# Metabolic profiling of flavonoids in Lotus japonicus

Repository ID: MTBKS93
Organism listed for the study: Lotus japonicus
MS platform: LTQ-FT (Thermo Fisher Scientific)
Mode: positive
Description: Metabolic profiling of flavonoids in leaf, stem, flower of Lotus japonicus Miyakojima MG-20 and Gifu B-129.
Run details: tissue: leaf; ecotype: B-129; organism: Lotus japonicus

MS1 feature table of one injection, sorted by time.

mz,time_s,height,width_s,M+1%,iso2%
670.234,2262,1.7e4,16,38,-
719.117,2262,1.4e4,9,-,-
520.274,2262,1.2e4,8,-,-
433.105,2262,1.2e4,5,-,-
430.047,2262,1.2e4,14,-,-
609.218,2262,8.2e3,8,37,-
509.131,2263,2.8e4,9,51,-
672.181,2263,1.9e4,8,59,-
1231.050,2264,1.8e4,12,41,-
448.218,2264,1.4e4,8,-,-
287.751,2264,1.3e4,12,31,-
304.641,2264,1.0e4,24,-,-
453.173,2265,1.5e4,9,-,-
287.756,2265,1.4e4,12,32,-
210.570,2265,1.3e4,9,-,-
287.754,2265,1.3e4,12,32,-
1191.334,2265,1.3e4,10,71,-
216.557,2265,1.1e4,8,27,-
1220.286,2265,9.5e3,9,-,-
868.236,2265,9.0e3,11,52,-
1221.295,2266,2.6e4,11,72,29
595.166,2266,2.2e4,10,25,-
328.111,2266,1.7e4,5,-,-
1280.385,2266,1.7e4,9,128,-
216.557,2266,1.1e4,11,28,-
1231.551,2266,1.1e4,12,-,-
216.556,2266,1.1e4,9,28,-
1233.288,2266,9.4e3,10,43,-
1249.438,2266,9.1e3,5,-,-
842.237,2267,2.6e4,9,29,-
309.998,2267,2.4e4,34,-,-
1449.549,2267,2.1e4,11,60,34
287.055,2267,8.8e3,7,-,-
216.555,2267,7.8e3,8,39,-
1229.290,2268,2.0e4,10,62,69
863.214,2268,1.5e4,11,41,-
944.285,2268,1.3e4,8,-,-
432.126,2268,1.2e4,12,-,-
611.151,2268,1.1e4,10,65,-
604.169,2268,1.1e4,10,-,-
559.145,2268,1.0e4,15,-,-
1189.359,2268,8.3e3,10,60,-
860.224,2268,7.5e3,8,70,-
249.206,2269,2.0e4,14,-,-
1230.549,2269,1.3e4,11,-,-
885.240,2269,9.9e3,15,68,-
599.137,2270,1.8e4,16,-,-
280.420,2270,9.6e3,4,-,-
210.322,2270,9.0e3,4,-,-
895.195,2270,8.0e3,12,-,-
271.188,2271,2.7e4,15,-,-
210.320,2271,2.1e4,9,-,-
308.001,2271,2.0e4,18,-,-
460.629,2271,1.9e4,10,42,-
552.207,2271,9.1e3,10,-,-
624.192,2271,8.1e3,8,-,-
853.253,2274,8.5e3,8,40,-
271.188,2277,2.8e4,8,-,-
309.998,2277,2.2e4,14,12,-
955.495,2279,1.2e4,11,-,-
667.297,2280,2.7e4,11,33,-
955.694,2280,9.6e3,10,-,-
955.294,2280,8.8e3,13,-,-
540.947,2283,1.1e4,54,-,-
304.641,2284,1.0e4,62,-,-
271.188,2285,2.7e4,7,12,-
654.239,2286,1.4e4,13,-,-
654.296,2287,1.2e4,9,43,-
235.180,2288,2.5e4,16,18,-
249.206,2288,1.9e4,5,-,-
561.839,2288,1.4e4,113,-,-
619.202,2289,1.2e4,13,-,-
635.288,2289,1.2e4,8,26,-
1023.333,2290,1.4e4,8,56,-
630.333,2290,8.2e3,9,47,-
308.000,2291,2.1e4,13,17,-
596.197,2293,9.2e3,8,-,-
853.275,2297,1.7e4,9,95,-
1273.438,2297,8.2e3,10,73,-
309.998,2299,1.8e4,9,-,-
678.273,2299,8.1e3,8,-,-
629.147,2300,1.8e4,12,-,-
405.208,2300,9.4e3,79,-,-
650.265,2301,1.4e4,8,36,-
589.155,2301,9.7e3,13,55,-
655.221,2301,8.6e3,7,-,-
725.228,2302,1.6e4,8,38,-
413.214,2302,8.9e3,9,-,-
670.364,2302,8.7e3,13,-,-
304.642,2302,8.5e3,9,-,-
373.222,2302,7.7e3,9,-,-
575.231,2303,1.6e4,9,31,-
570.276,2303,7.6e3,8,-,-
822.317,2304,8.0e3,12,47,-
575.260,2304,7.6e3,10,46,-
484.239,2306,8.1e3,8,-,-
1161.372,2307,1.3e4,4,-,-
903.180,2307,1.2e4,8,-,-
511.238,2307,1.1e4,9,-,-
665.281,2308,1.3e4,8,39,-
